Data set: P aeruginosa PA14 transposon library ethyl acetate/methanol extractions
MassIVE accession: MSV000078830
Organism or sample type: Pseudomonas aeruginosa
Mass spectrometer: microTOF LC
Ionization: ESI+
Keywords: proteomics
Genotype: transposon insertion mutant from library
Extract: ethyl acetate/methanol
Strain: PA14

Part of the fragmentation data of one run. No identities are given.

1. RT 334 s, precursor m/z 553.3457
very strong (above 70% of base peak): 211.134 / 357.190 / 407.278. strong (30-70%): 409.294. medium (10-30%): 169.049 / 187.056 / 212.133 / 358.192 / 383.204 / 385.220 / 408.298 / 549.518. weak (below 10%): 171.139 / 196.042 / 201.045 / 219.140 / 238.143 / 239.161 / 253.147 / 287.181 / 323.865 / 335.123 / 351.228 / 359.181 / 363.252 / 410.297 / 452.322 / 551.447.

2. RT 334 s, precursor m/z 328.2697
very strong (above 70% of base peak): 326.248. strong (30-70%): 159.075 / 172.074 / 184.075 / 185.076. medium (10-30%): 67.061 / 146.027 / 173.079 / 186.088 / 211.063 / 228.138 / 229.150 / 233.065 / 242.153 / 253.116 / 287.137 / 289.139 / 291.148 / 299.098 / 307.222 / 308.239 / 314.210 / 325.312.

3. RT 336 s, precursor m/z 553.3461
very strong (above 70% of base peak): 211.131 / 357.189 / 407.279. medium (10-30%): 358.195 / 408.283 / 409.287. weak (below 10%): 85.032 / 102.086 / 127.031 / 169.044 / 187.060 / 212.141 / 213.133 / 237.146 / 239.163 / 253.109 / 270.189 / 313.112 / 314.109 / 351.050 / 359.202 / 383.199 / 385.228 / 410.282 / 449.237 / 502.400 / 505.262 / 537.334 / 546.952.

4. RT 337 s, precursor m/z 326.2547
very strong (above 70% of base peak): 172.075 / 184.075 / 185.083. strong (30-70%): 85.038 / 159.067 / 168.080 / 190.038 / 235.113. medium (10-30%): 124.992 / 180.084 / 186.097 / 189.046 / 197.079 / 198.091 / 199.079 / 200.106 / 253.107 / 271.143 / 273.141 / 277.966 / 323.338 / 324.268.

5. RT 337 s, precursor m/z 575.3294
very strong (above 70% of base peak): 379.173. medium (10-30%): 380.171. weak (below 10%): 149.025 / 181.026 / 233.111 / 234.127 / 261.150 / 381.188 / 391.808 / 402.235 / 407.211.

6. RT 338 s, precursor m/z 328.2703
very strong (above 70% of base peak): 328.265. strong (30-70%): 159.069 / 326.251. medium (10-30%): 172.077 / 184.078. weak (below 10%): 121.026 / 160.075 / 168.076 / 173.078 / 174.054 / 181.061 / 185.080 / 186.083 / 188.075 / 189.037 / 192.020 / 211.100 / 214.118 / 221.107 / 227.100 / 228.139 / 236.249 / 246.108 / 249.127 / 256.189 / 271.112 / 282.319 / 326.374.

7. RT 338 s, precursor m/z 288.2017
very strong (above 70% of base peak): 175.063 / 286.181. strong (30-70%): 186.060 / 200.070. medium (10-30%): 146.058 / 158.058 / 174.049 / 187.071 / 188.068 / 189.073. weak (below 10%): 147.065 / 170.066 / 172.075 / 173.071 / 202.095.

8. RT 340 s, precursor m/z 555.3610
very strong (above 70% of base peak): 357.189 / 409.289. strong (30-70%): 211.132 / 407.280. medium (10-30%): 237.143 / 239.162 / 383.197 / 385.218 / 408.278 / 410.300 / 553.334. weak (below 10%): 187.061 / 209.123 / 212.132 / 233.113 / 240.169 / 270.178 / 272.162 / 297.270 / 323.360 / 329.128 / 354.353 / 355.338 / 358.198 / 372.310 / 384.223 / 386.225 / 397.188 / 411.196 / 415.250 / 422.399 / 431.764 / 451.319 / 465.264 / 552.435.

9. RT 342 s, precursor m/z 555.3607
very strong (above 70% of base peak): 357.189 / 409.290. strong (30-70%): 211.131. medium (10-30%): 239.161 / 358.193 / 385.216 / 410.299. weak (below 10%): 158.996 / 169.044 / 170.989 / 180.024 / 197.974 / 198.109 / 203.029 / 212.136 / 225.153 / 229.150 / 237.147 / 240.161 / 263.038 / 311.167 / 313.097 / 354.342 / 368.201 / 386.222 / 392.312 / 407.276 / 408.665 / 411.300 / 415.796 / 424.208 / 437.212 / 451.292 / 465.251 / 485.190 / 553.330.

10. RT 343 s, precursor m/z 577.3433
very strong (above 70% of base peak): 379.173. strong (30-70%): 575.410. medium (10-30%): 105.000 / 211.091 / 233.136 / 380.178 / 407.201. weak (below 10%): 145.035 / 151.076 / 234.107 / 272.173 / 308.150 / 381.176 / 459.221 / 577.346.

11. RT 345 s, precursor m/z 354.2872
very strong (above 70% of base peak): 172.076 / 352.266. strong (30-70%): 159.067. medium (10-30%): 160.079 / 168.076 / 173.078 / 186.094 / 212.111 / 228.135 / 242.154 / 273.173 / 299.209 / 312.248 / 339.208.

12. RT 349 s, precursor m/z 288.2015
very strong (above 70% of base peak): 288.198. strong (30-70%): 175.063 / 186.054 / 286.184. medium (10-30%): 176.066. weak (below 10%): 132.066 / 146.058 / 147.072 / 178.062 / 184.080 / 188.066 / 189.077 / 200.070 / 201.081 / 202.091 / 210.092 / 214.102 / 215.092.

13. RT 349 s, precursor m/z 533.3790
very strong (above 70% of base peak): 153.129 / 181.159 / 199.169. strong (30-70%): 135.119 / 163.149 / 171.137. medium (10-30%): 81.071 / 172.142. weak (below 10%): 71.049 / 83.088 / 87.078 / 97.067 / 98.069 / 107.088 / 109.100 / 110.100 / 111.102 / 121.109 / 125.099 / 129.087 / 136.127 / 139.109 / 154.139 / 164.153 / 175.064 / 182.180 / 189.151 / 200.172 / 217.180 / 239.217 / 262.936 / 305.292 / 388.786 / 477.221 / 531.396.

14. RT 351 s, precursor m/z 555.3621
very strong (above 70% of base peak): 555.354. strong (30-70%): 211.132 / 357.190 / 409.294. medium (10-30%): 239.163 / 385.217 / 410.297. weak (below 10%): 102.092 / 123.114 / 169.044 / 185.006 / 187.062 / 212.134 / 233.065 / 240.166 / 283.263 / 287.192 / 317.121 / 340.328 / 341.329 / 358.188 / 386.227 / 395.146 / 411.298 / 419.836 / 425.260 / 473.149 / 531.205.

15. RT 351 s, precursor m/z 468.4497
very strong (above 70% of base peak): 368.351. strong (30-70%): 311.295 / 369.355. medium (10-30%): 102.094 / 312.299 / 328.319. weak (below 10%): 71.087 / 84.083 / 182.995 / 277.159 / 313.308 / 331.260 / 366.719 / 368.826 / 370.364 / 395.374 / 451.415.

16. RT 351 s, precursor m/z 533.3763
very strong (above 70% of base peak): 153.128 / 163.148. strong (30-70%): 97.068 / 171.138 / 181.159 / 199.170. medium (10-30%): 107.088 / 135.120 / 164.155 / 182.172 / 200.166 / 217.173 / 220.870. weak (below 10%): 73.073 / 81.073 / 89.070 / 121.104 / 129.094 / 136.133 / 139.154 / 154.127 / 172.141 / 202.231 / 273.141 / 288.273 / 331.098 / 440.257 / 460.397 / 477.207 / 491.261.

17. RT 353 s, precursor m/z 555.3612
very strong (above 70% of base peak): 555.354. strong (30-70%): 211.131 / 357.191 / 409.294. medium (10-30%): 340.316 / 385.217. weak (below 10%): 95.013 / 137.139 / 169.050 / 173.079 / 187.053 / 212.139 / 222.788 / 239.169 / 283.271 / 287.181 / 358.196 / 386.243 / 410.307 / 412.320 / 417.240 / 498.313 / 513.302 / 519.342 / 553.350.

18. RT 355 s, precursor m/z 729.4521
very strong (above 70% of base peak): 315.103 / 437.323. strong (30-70%): 239.160 / 531.285. medium (10-30%): 181.155 / 316.113 / 333.111 / 385.229 / 438.331 / 532.299 / 583.385 / 584.408 / 649.651 / 719.285. weak (below 10%): 213.105 / 216.909 / 221.164 / 240.167 / 281.174 / 317.132 / 334.225 / 363.179 / 367.211 / 386.229 / 387.253 / 398.243 / 401.200 / 427.247 / 725.642 / 727.428.

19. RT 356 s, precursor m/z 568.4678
very strong (above 70% of base peak): 368.352. medium (10-30%): 311.286 / 369.349. weak (below 10%): 83.086 / 102.095 / 123.118 / 158.972 / 182.065 / 197.087 / 225.149 / 286.188 / 312.298 / 371.192 / 387.391 / 394.423 / 439.241 / 442.694 / 565.471.

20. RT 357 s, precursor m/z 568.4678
very strong (above 70% of base peak): 368.355. strong (30-70%): 311.293. medium (10-30%): 102.097 / 226.946 / 329.321 / 369.358 / 408.266. weak (below 10%): 174.070 / 187.062 / 233.114 / 239.162 / 243.186 / 286.188 / 287.991 / 312.298 / 328.343 / 357.191 / 367.296 / 371.212 / 394.364 / 423.238 / 423.324 / 450.209.

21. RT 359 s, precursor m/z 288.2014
very strong (above 70% of base peak): 286.178. strong (30-70%): 175.064 / 186.058 / 188.068. medium (10-30%): 90.975 / 146.064 / 147.071 / 163.065 / 173.071 / 174.053 / 176.080 / 187.088 / 189.085 / 201.072 / 258.172.

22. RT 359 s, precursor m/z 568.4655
very strong (above 70% of base peak): 368.351. strong (30-70%): 311.303. medium (10-30%): 102.091 / 123.118 / 226.955 / 254.162 / 312.288 / 369.353 / 568.466. weak (below 10%): 124.124 / 128.104 / 193.134 / 230.164 / 284.175 / 300.190 / 366.905 / 370.328 / 371.191 / 394.360 / 395.399 / 421.194 / 423.303 / 519.269.

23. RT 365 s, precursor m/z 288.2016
very strong (above 70% of base peak): 186.058 / 286.179. strong (30-70%): 164.059 / 175.063 / 188.072 / 202.092. medium (10-30%): 93.060 / 147.068 / 161.052 / 176.074 / 187.061 / 189.081 / 200.060.

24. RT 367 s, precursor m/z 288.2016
very strong (above 70% of base peak): 288.197. strong (30-70%): 286.186. medium (10-30%): 146.058 / 175.062 / 176.069 / 186.060. weak (below 10%): 147.061 / 159.077 / 174.058 / 188.071 / 200.070 / 206.990.

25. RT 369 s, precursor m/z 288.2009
very strong (above 70% of base peak): 186.052 / 286.190. strong (30-70%): 175.061 / 187.053. medium (10-30%): 144.077 / 147.073 / 176.069 / 188.074 / 190.090 / 200.101 / 201.072 / 254.122 / 275.157 / 286.285.

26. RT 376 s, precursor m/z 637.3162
very strong (above 70% of base peak): 581.243. strong (30-70%): 147.114 / 337.027 / 393.090 / 525.175 / 582.243. medium (10-30%): 239.046 / 469.108 / 583.242. weak (below 10%): 156.092 / 163.011 / 181.026 / 189.163 / 226.958 / 227.051 / 238.172 / 240.055 / 241.142 / 268.860 / 283.133 / 295.109 / 307.155 / 313.115 / 338.011 / 351.169 / 363.082 / 387.077 / 390.811 / 426.654 / 526.207 / 581.966.

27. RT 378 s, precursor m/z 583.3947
very strong (above 70% of base peak): 368.351. strong (30-70%): 311.302. medium (10-30%): 115.044 / 369.358 / 385.215 / 394.371 / 437.331 / 581.360. weak (below 10%): 123.125 / 255.169 / 260.172 / 269.027 / 298.205 / 312.292 / 313.352 / 328.320 / 368.911 / 370.341 / 395.373 / 412.216 / 450.426.

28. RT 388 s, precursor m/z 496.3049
very strong (above 70% of base peak): 183.141 / 212.110 / 277.232 / 340.331 / 356.346 / 382.400 / 396.383 / 423.249. strong (30-70%): 217.105 / 306.238 / 339.324 / 437.250.

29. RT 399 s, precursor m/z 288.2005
very strong (above 70% of base peak): 288.197. strong (30-70%): 175.062 / 286.175. medium (10-30%): 186.053 / 187.054 / 188.071 / 189.077. weak (below 10%): 104.053 / 146.066 / 147.076 / 161.037 / 200.075 / 203.093 / 240.184 / 258.142 / 286.275.

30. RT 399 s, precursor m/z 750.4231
very strong (above 70% of base peak): 709.376. strong (30-70%): 710.390 / 711.378. medium (10-30%): 134.998 / 158.965. weak (below 10%): 269.101 / 329.246 / 333.074 / 339.139 / 368.346 / 387.229 / 443.299 / 503.230 / 569.010 / 632.417 / 652.548 / 653.321 / 693.343 / 694.354 / 695.359 / 710.137 / 712.383.

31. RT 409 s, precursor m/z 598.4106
very strong (above 70% of base peak): 596.294. weak (below 10%): 158.972 / 167.086 / 201.090 / 226.955 / 258.161 / 286.922 / 293.131 / 313.285 / 340.289 / 341.218 / 441.199 / 441.314 / 442.220 / 497.252 / 533.352 / 544.583 / 554.424 / 579.349 / 595.368.

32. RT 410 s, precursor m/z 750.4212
very strong (above 70% of base peak): 709.382. strong (30-70%): 710.377 / 711.380. medium (10-30%): 712.372. weak (below 10%): 102.092 / 158.972 / 173.079 / 226.955 / 265.193 / 315.206 / 319.042 / 341.230 / 345.127 / 347.737 / 368.348 / 370.185 / 372.101 / 377.209 / 442.292 / 447.193 / 471.154 / 521.218 / 521.873 / 617.532 / 693.337 / 695.341 / 705.590 / 709.819.

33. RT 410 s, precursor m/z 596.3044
very strong (above 70% of base peak): 231.123 / 497.271. strong (30-70%): 289.150 / 294.158 / 296.195 / 313.273 / 315.285 / 320.867 / 387.379 / 390.106 / 441.197 / 498.295 / 528.344 / 535.400 / 536.418 / 539.330.

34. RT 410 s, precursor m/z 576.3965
very strong (above 70% of base peak): 537.314 / 576.391. strong (30-70%): 445.206 / 538.319 / 557.421. medium (10-30%): 161.125 / 235.054 / 242.997 / 244.002 / 266.108 / 293.240 / 348.189 / 369.364 / 371.167 / 376.083 / 428.315 / 446.180 / 507.370 / 537.452 / 543.282 / 573.335.

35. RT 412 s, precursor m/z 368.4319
very strong (above 70% of base peak): 368.425. weak (below 10%): 368.840.

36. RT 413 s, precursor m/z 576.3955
very strong (above 70% of base peak): 537.326. strong (30-70%): 147.115 / 305.115 / 445.201. medium (10-30%): 116.024 / 243.002 / 300.047 / 372.151 / 442.843 / 543.294.

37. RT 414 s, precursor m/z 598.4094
very strong (above 70% of base peak): 596.296. medium (10-30%): 313.278 / 598.414. weak (below 10%): 90.968 / 217.098 / 339.298 / 373.123 / 397.240 / 441.221 / 487.201 / 533.382 / 535.283 / 580.548.

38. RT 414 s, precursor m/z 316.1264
very strong (above 70% of base peak): 260.062. medium (10-30%): 175.063 / 206.853 / 262.058 / 314.203. weak (below 10%): 108.057 / 119.085 / 120.082 / 141.025 / 142.019 / 154.017 / 155.019 / 156.021 / 184.075 / 186.061 / 187.057 / 188.075 / 194.093 / 197.078 / 230.039 / 235.916 / 238.124 / 250.104 / 261.054 / 272.037 / 273.110 / 274.122 / 284.068 / 300.083 / 300.237 / 301.247 / 302.348.

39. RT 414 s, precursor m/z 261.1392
very strong (above 70% of base peak): 175.062. medium (10-30%): 146.058 / 147.065 / 158.059 / 162.049 / 173.071 / 176.069 / 188.079 / 219.122. weak (below 10%): 133.064.

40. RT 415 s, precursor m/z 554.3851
very strong (above 70% of base peak): 554.380. weak (below 10%): 155.067 / 158.965 / 202.104 / 205.124 / 259.238 / 269.028 / 275.263 / 313.171 / 341.160 / 363.289 / 375.331 / 438.227 / 451.294 / 459.359 / 507.773 / 511.392 / 538.237 / 550.626 / 551.390 / 551.614 / 552.353 / 552.656.
